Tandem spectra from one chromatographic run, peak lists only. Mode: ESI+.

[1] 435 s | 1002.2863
184.0737;3
357.0653;6
371.1072;13
373.1012;6
429.1061;7
431.0862;7
445.1159;4
446.1334;5
447.1176;6
505.1120;3
788.6240;11
967.2363;7
967.2563;13
1002.2788;100

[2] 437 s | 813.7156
125.0006;3
184.0733;100
185.0767;42
186.0782;16
795.6619;10
811.0698;5

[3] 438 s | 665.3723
159.0798;7
177.0885;7
215.1415;17
271.2053;8
279.1163;10
335.1766;7
361.0892;9
455.1396;7
511.1967;15
549.2486;8
567.2643;57
605.3154;54
623.3239;100
665.3724;47

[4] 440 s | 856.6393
184.0731;12
219.1734;1
220.1789;1
577.5856;1
614.5413;1
673.5206;1
739.6215;1
757.6259;1
796.6258;2
797.5510;1
797.6199;1
798.6323;28
856.6403;100

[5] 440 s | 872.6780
184.0734;11
814.6313;100

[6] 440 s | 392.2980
71.0877;3
113.1336;2
149.0233;100
150.0272;50
167.0341;13
168.0370;6
279.1608;3
280.1622;9

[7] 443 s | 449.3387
59.0627;70
162.9459;5
222.0230;2
250.2561;2
264.2680;2
350.3424;9
404.3199;2
410.3068;12
419.3123;74
419.8211;5
449.3376;100

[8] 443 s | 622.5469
263.2338;3
264.2644;4
275.2372;3
313.2706;15
323.2601;4
325.2733;51
337.2751;45
339.2842;5
349.2695;5
587.5013;82
604.5884;3
604.6076;8
605.5108;25
622.5417;100

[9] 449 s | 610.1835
147.0646;3
221.0837;12
266.9986;12
281.0508;14
311.2580;4
339.2887;5
355.0695;64
371.1006;2
400.9821;8
415.0354;6
489.0539;3
575.5025;8
577.1279;3
610.1815;100

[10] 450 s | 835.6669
184.0714;4
652.5344;1
652.5990;7
656.6075;1
748.6142;17
775.5933;1
776.5109;2
776.5870;19
777.5931;1
777.6277;1
818.6701;2
822.6545;1
832.9839;1
835.6603;100

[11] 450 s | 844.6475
184.0721;10
369.3489;7
441.2839;2
646.6072;4
659.5956;3
661.5428;3
664.6215;17
682.6305;47
785.5486;16
786.5988;100
788.6130;5

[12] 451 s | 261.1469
98.9768;100
99.9795;30
116.9113;8
140.0027;25
141.0073;18
141.0457;15
142.0360;9
159.0289;10
159.0370;10
160.0356;43
160.0826;10
201.0373;7
201.0693;27
220.0522;15

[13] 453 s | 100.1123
53.0429;4
55.0579;100
83.0878;79
100.1144;79

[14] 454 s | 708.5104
439.2002;4
495.2645;19
551.3262;24
607.3893;37
663.4525;76
667.2325;3
708.5092;100

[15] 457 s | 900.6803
184.0730;18
813.6822;100
842.6660;2
900.6744;78

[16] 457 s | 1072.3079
267.0006;1
281.0506;4
297.0803;1
341.0165;4
355.0687;15
371.0990;16
429.0883;10
445.1193;11
503.1064;5
519.1383;2
577.1272;2
1021.2322;1
1037.2627;12
1072.3035;100

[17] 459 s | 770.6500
184.0713;10
236.2397;11
250.2538;6
560.5736;2
572.5718;7
590.5843;43
608.5882;7
752.5418;2
752.6343;100
770.6443;61

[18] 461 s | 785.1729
184.0725;100
185.0727;6
502.3310;4
604.5905;7
641.5024;2
644.5947;15
758.5587;5
760.5833;18
767.6078;3
780.5170;4
781.5493;4
782.5612;5

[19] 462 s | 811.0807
184.0739;15
587.5836;3
626.5844;11
627.5892;63
628.5895;5
750.5752;12
751.5814;100
752.5859;14
787.6529;3
808.5803;2

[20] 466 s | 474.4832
89.0610;8
107.0708;34
165.0909;3
275.2586;14
289.2735;17
343.1935;3
405.3118;3
413.3096;3
413.8134;4
414.2713;6
414.3161;19
444.8109;5
457.4605;20
474.4888;100

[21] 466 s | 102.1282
57.0731;1
58.0684;7
59.9009;1
60.0480;43
60.0844;31
72.0832;2
74.0988;5
102.1294;100

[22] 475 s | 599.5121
59.0629;18
231.0979;3
326.2783;1
564.5165;1
599.5114;100

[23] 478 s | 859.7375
184.0728;18
796.6740;2
801.6823;100

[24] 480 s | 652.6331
59.0630;8
337.2800;2
355.2873;16
379.2799;11
407.3171;3
435.3439;4
519.4471;6
547.4678;3
575.4991;7
617.5497;11
634.6033;3
634.6293;4
643.5242;4
652.6321;100

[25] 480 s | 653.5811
59.0637;16
88.1141;3
236.2425;2
355.2816;4
355.3159;3
356.2845;7
379.2881;5
380.2834;2
408.3208;2
436.3472;3
576.5138;3
618.5483;6
636.5300;2
653.5715;100

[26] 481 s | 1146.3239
221.0841;1
281.0500;3
341.0161;3
355.0693;11
371.1009;11
415.0363;1
429.0875;10
445.1176;9
503.1080;4
519.1355;2
577.1267;1
1095.2583;1
1111.2823;13
1146.3217;100

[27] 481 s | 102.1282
57.0738;1
58.0680;11
60.0479;46
60.0840;31
72.0829;1
74.0987;6
102.1293;100

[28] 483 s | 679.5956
59.0632;28
102.1277;1
262.2514;1
266.2795;1
369.3487;1
382.3050;1
579.5890;1
580.5925;3
602.5838;2
603.5952;2
619.1905;1
620.5914;1
662.5435;1
679.6009;100

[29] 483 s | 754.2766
88.0797;21
88.1137;53
339.2934;27
369.3422;72
407.3560;23
429.3736;15
455.3717;72
481.3892;12
577.5208;72
613.5728;18
669.5845;29
696.5814;30
719.6061;100
737.6402;41

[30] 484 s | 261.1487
98.9757;100
99.0126;9
99.9792;26
140.0024;30
141.0076;37
158.9977;43
159.0336;29
159.9998;12
160.0345;24
172.1011;12
201.0623;29
201.1202;10
220.0600;7
226.2267;7

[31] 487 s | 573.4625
59.0628;23
538.4876;2
573.4632;100

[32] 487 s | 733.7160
88.1139;18
184.0689;20
314.2785;6
553.4678;4
592.5999;19
616.1848;38
616.6071;20
628.5786;4
628.5939;13
628.6199;13
646.6119;13
674.2186;21
716.6904;7
733.7267;100

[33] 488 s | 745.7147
184.0719;6
185.0811;5
262.2485;8
264.2610;3
264.2719;11
282.2748;8
604.5427;11
610.5944;9
610.6234;3
628.6008;100
646.6046;30
646.6390;4
710.5617;4
745.7216;33

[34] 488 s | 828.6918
184.0726;14
185.0730;1
264.2675;1
618.6234;1
630.6154;4
632.6319;1
648.6251;5
666.6372;1
810.6790;14
815.6946;1
816.6981;1
817.7024;1
818.7043;1
828.6840;100

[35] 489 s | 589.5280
59.0633;32
370.3614;1
589.5204;100

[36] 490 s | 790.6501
184.0722;9
185.0765;2
491.3617;3
491.3798;3
493.3922;5
517.3840;5
575.4976;2
601.5015;3
601.5225;4
605.5502;11
731.4795;2
732.5564;2
773.6291;2
790.6395;100

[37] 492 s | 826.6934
184.0730;29
654.6167;9
778.6094;19
808.6908;3
815.7031;100
816.7001;8

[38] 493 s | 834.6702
184.0732;11
203.1805;5
361.2739;97
474.3713;92
484.2814;7
518.8561;6
614.6223;11
632.6330;15
693.6181;100
775.5289;7
775.5889;7
805.1341;20
832.0017;6

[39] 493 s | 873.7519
184.0727;16
786.5957;3
815.7008;100
873.7488;25

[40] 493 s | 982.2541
223.0630;1
267.0016;2
281.0526;4
297.0840;2
341.0170;4
355.0696;16
371.1014;18
415.0376;1
429.0901;9
445.1207;13
503.1077;2
519.1379;3
521.1187;1
982.2573;100

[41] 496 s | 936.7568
184.0724;6
851.6910;5
878.6982;100
936.7461;32

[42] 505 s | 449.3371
59.0633;62
350.3406;8
366.2453;1
414.3002;1
414.3491;1
449.3371;100

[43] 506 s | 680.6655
59.0630;14
264.2679;1
369.3489;2
381.2993;3
383.3141;3
463.3748;2
495.2671;2
551.3270;2
581.5981;2
604.6000;4
607.3875;3
662.6359;2
663.4531;11
680.6636;100

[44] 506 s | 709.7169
88.1140;34
264.2682;4
586.5966;2
604.6002;27
622.6141;10
632.6312;1
709.7172;100

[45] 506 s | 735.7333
88.1136;32
264.2672;4
282.2811;1
612.6025;2
630.6160;28
636.6343;1
648.6265;13
735.7314;100

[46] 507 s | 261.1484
71.9538;10
98.9759;100
99.9775;43
140.0053;10
141.0045;37
141.0436;14
158.9966;15
159.0285;30
160.0154;13
160.0325;11
160.0395;24
201.0623;28
201.0725;9
244.1220;9

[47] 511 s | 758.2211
147.0657;3
207.0324;3
221.0845;6
266.9998;2
281.0511;27
295.1029;2
326.9660;2
341.0180;13
355.0701;10
415.0365;10
429.0887;17
503.1072;24
741.1949;1
758.2186;100

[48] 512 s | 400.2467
88.0760;2
88.1132;100
165.0875;4
199.0676;2
220.9162;3
271.1539;13
339.9648;9
355.1018;5
383.2722;6
383.2869;6

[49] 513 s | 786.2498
184.0730;75
339.2895;7
786.2484;100

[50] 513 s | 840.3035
100.1121;12
184.0662;7
655.5554;9
670.6104;15
678.6930;3
753.3901;4
763.5200;15
775.5120;3
775.5709;3
780.5136;6
780.5338;12
780.5729;3
780.6332;5
840.2957;100

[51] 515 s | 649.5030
262.2522;21
263.2557;15
264.2673;2
265.2724;2
280.2633;3
281.2672;2
562.4002;5
601.6221;2
613.6083;9
631.6178;100

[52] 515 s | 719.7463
88.1129;18
184.0730;3
282.2769;3
283.2768;2
339.2923;4
369.3506;5
370.3521;8
604.5385;4
618.6154;11
632.6276;13
656.6325;2
702.5399;4
702.5900;2
719.7382;100

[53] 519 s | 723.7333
88.1134;41
264.2681;4
282.2787;1
369.3517;15
370.3547;19
600.6060;2
606.6172;1
618.6163;33
624.6296;4
636.6271;13
670.5643;1
688.5775;2
706.5818;1
723.7316;100

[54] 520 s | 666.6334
252.2691;11
264.2664;19
282.2759;5
339.2886;7
367.3162;9
369.3493;21
551.5029;4
618.6144;6
630.6154;21
631.5272;5
631.5662;40
648.6301;100
649.6652;5
666.6349;66

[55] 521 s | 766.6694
88.1132;19
171.1161;1
184.0723;1
308.2945;6
338.2096;1
361.2733;3
748.5255;1
766.6675;100

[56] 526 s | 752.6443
74.0977;15
88.1131;92
102.1274;27
310.3054;8
361.2745;38
392.2953;15
521.4568;26
549.4885;100
635.6520;11
637.5499;9
652.6594;10
653.6556;12
665.6619;13
717.5767;11

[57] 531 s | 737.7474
88.1137;60
264.2690;11
282.2798;2
614.6232;5
632.6335;60
650.6440;24
737.7472;100

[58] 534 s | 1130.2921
266.9997;1
281.0502;2
297.0813;1
341.0177;2
355.0691;9
371.1002;14
429.0870;6
445.1180;10
503.1071;2
519.1379;2
1130.2905;100

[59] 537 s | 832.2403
147.0648;2
207.0315;2
221.0838;8
266.9985;2
281.0504;14
295.1022;2
341.0174;5
355.0691;39
415.0364;5
429.0871;8
503.1063;9
577.1249;4
815.2073;3
832.2355;100

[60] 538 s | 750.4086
88.1133;2
709.3777;100
750.4053;19

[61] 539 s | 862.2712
549.4918;8
563.4705;4
564.4703;3
571.4794;4
573.4974;4
575.5071;4
588.4506;2
601.5269;3
721.4672;2
760.6094;4
761.5859;8
827.7130;31
845.7094;3
862.2680;100

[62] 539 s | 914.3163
100.1133;10
597.4781;6
597.5004;3
599.5110;5
601.5184;8
615.5044;2
686.6403;5
854.2742;5
861.7212;2
878.7327;5
879.7412;53
896.7661;3
897.7422;5
914.3151;100

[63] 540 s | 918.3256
100.1144;9
184.0751;10
635.4651;9
823.4554;23
823.4834;25
831.7093;13
835.5094;8
854.7055;19
858.5596;12
865.5488;12
882.7633;8
883.5665;25
883.7390;12
918.3214;100

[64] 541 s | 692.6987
59.0627;9
292.1213;5
347.1784;12
348.1772;8
369.3595;8
403.2390;14
404.2469;12
459.2989;8
577.5139;15
657.6041;6
657.6528;7
674.6743;13
675.6912;4
692.6998;100

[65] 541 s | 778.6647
102.1288;2
193.0140;2
209.0079;2
221.0473;9
461.2904;3
473.3318;16
489.3215;2
617.1750;3
725.6050;6
731.5866;2
743.6199;58
760.6389;2
761.6357;6
778.6597;100

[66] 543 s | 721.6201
59.0619;12
184.0715;10
369.3517;14
370.3448;16
424.3907;6
451.2112;10
451.2283;14
579.5379;7
580.5319;36
604.6251;15
606.5588;7
622.6490;61
686.6375;33
721.6158;100

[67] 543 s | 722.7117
59.0629;8
369.3466;2
423.3505;2
425.3601;4
449.3638;2
522.5188;2
575.5032;3
579.5312;2
605.6523;2
607.5690;3
623.6481;5
646.6409;2
704.6780;2
722.7109;100

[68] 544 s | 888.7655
259.2062;2
571.4660;6
573.4868;4
575.5015;8
577.5203;7
589.4818;3
590.4871;3
591.4941;4
597.4886;13
601.5149;4
835.7118;4
853.7283;95
871.7301;8
888.7578;100

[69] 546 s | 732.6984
88.1129;13
184.0744;3
281.0525;1
337.2767;1
369.3488;4
370.3520;8
371.3582;3
547.3303;2
645.6093;1
697.5759;2
697.6019;2
714.6166;1
715.5997;1
732.6995;100

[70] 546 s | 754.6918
88.1130;21
481.3867;2
495.4449;2
523.4746;7
551.5057;32
577.5161;4
639.5699;2
649.6680;2
653.6588;2
655.6674;3
667.6829;3
672.6212;2
719.5967;3
754.6821;100

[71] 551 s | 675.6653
281.2832;3
360.3504;39
638.5854;3
640.6242;100
641.6850;4
642.0866;4
642.2827;8
642.4810;2
642.6636;17
658.6356;7
675.6616;10

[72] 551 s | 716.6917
59.0631;25
716.6898;100

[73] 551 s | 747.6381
59.0628;4
88.0762;4
88.1133;19
89.1174;5
161.1278;2
184.0744;2
473.3634;4
474.3626;6
502.3982;5
523.4752;7
524.4759;16
681.6280;8
687.6314;7
747.6290;100

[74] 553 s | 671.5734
135.1169;3
147.1158;2
161.1345;5
203.1832;2
247.2439;2
259.2374;4
285.2380;4
287.2708;2
303.2418;9
367.3336;5
369.3510;63
398.3771;2
636.5996;10
671.5832;100

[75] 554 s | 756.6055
100.1136;2
184.0742;1
337.2413;17
397.2923;2
416.3084;1
696.5844;32
756.6056;100

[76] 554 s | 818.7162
88.1141;2
100.1132;7
633.5813;2
697.5933;2
698.5917;5
757.6130;4
758.6151;24
759.5656;3
760.5735;2
800.7452;3
801.6973;2
801.7415;2
801.7877;2
818.7184;100

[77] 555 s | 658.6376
360.3516;11
369.3520;13
640.6282;85
641.5902;2
658.6469;100

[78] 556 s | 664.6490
161.1346;1
243.2063;1
264.2695;1
367.3347;3
369.3510;23
377.2499;1
384.3390;1
577.4213;1
608.3973;1
629.5284;3
646.5673;1
646.6469;4
647.5688;6
664.6450;100

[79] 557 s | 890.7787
261.2206;5
573.4856;15
575.5016;4
576.5059;5
577.5165;27
591.4907;5
593.5029;5
599.5009;21
616.5017;5
617.5058;7
837.7330;8
855.7411;93
873.7419;6
890.7731;100

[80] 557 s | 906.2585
207.0318;2
221.0840;6
266.9991;1
281.0507;7
295.1025;3
341.0177;8
355.0699;21
415.0347;2
429.0880;30
503.1056;3
577.1237;1
651.1428;1
889.2286;3
906.2536;100

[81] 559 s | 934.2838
88.1123;1
219.1781;1
581.2387;1
621.4871;1
622.4848;2
623.5034;2
625.5121;1
749.4199;1
874.4536;1
874.6042;1
899.7618;1
917.7166;1
917.7603;2
934.2910;100

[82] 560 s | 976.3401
88.0769;1
88.1126;19
184.0746;1
745.4932;1
806.5652;2
809.6366;1
868.6556;1
894.7000;2
894.7468;2
911.4866;3
914.5250;1
920.6323;1
946.5865;1
976.3371;100

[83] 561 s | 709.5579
88.1128;1
277.2159;1
278.2193;1
295.2274;3
296.2296;2
341.2086;8
365.3184;1
367.3308;1
368.3373;1
369.3506;10
370.3554;13
664.5717;2
674.5911;6
709.5503;100

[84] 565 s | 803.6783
184.0735;3
413.2642;72
506.4288;3
522.5223;3
523.5302;4
600.5114;3
718.6027;8
743.4625;4
743.6223;4
785.5807;2
785.7525;6
786.6571;2
786.7363;2
803.6784;100

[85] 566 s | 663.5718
161.1320;3
175.1476;3
179.1419;3
243.2081;3
257.2249;3
277.2153;15
294.2089;2
295.2257;32
369.3507;100
495.2631;7
551.3318;6
576.4182;6
607.3901;6
663.5626;79

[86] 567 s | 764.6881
102.1282;17
465.3949;24
467.4124;15
490.3920;6
493.4245;100
519.4435;29
521.4525;33
547.4700;70
575.5012;13
579.5314;32
617.1814;9
623.4999;7
729.6259;4
747.6479;5

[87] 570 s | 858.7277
88.1133;3
100.1131;2
523.4752;1
547.4707;9
549.4872;13
551.5099;2
573.4818;3
575.5011;3
599.5012;5
763.5092;3
775.5297;2
793.5507;5
841.6912;7
858.7304;100

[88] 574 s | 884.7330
88.1141;1
313.2789;2
549.4901;1
573.4867;16
575.5034;15
577.5223;11
597.4938;2
599.5042;4
601.5209;5
611.4706;2
625.5187;2
849.6939;3
867.7043;12
884.7413;100

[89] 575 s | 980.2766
147.0663;1
207.0334;1
221.0855;4
281.0522;10
295.1055;2
341.0201;5
355.0719;10
369.1225;1
415.0365;2
429.0906;16
503.1089;13
963.2496;3
963.7254;4
980.2763;100

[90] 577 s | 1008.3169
821.6545;1
923.5207;3
923.6882;15
923.7275;4
926.7382;1
1008.3117;100

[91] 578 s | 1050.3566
88.0791;1
88.1119;23
184.0738;10
795.6667;3
822.6400;4
822.6946;2
1050.3546;100

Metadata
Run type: pooled QC
Method: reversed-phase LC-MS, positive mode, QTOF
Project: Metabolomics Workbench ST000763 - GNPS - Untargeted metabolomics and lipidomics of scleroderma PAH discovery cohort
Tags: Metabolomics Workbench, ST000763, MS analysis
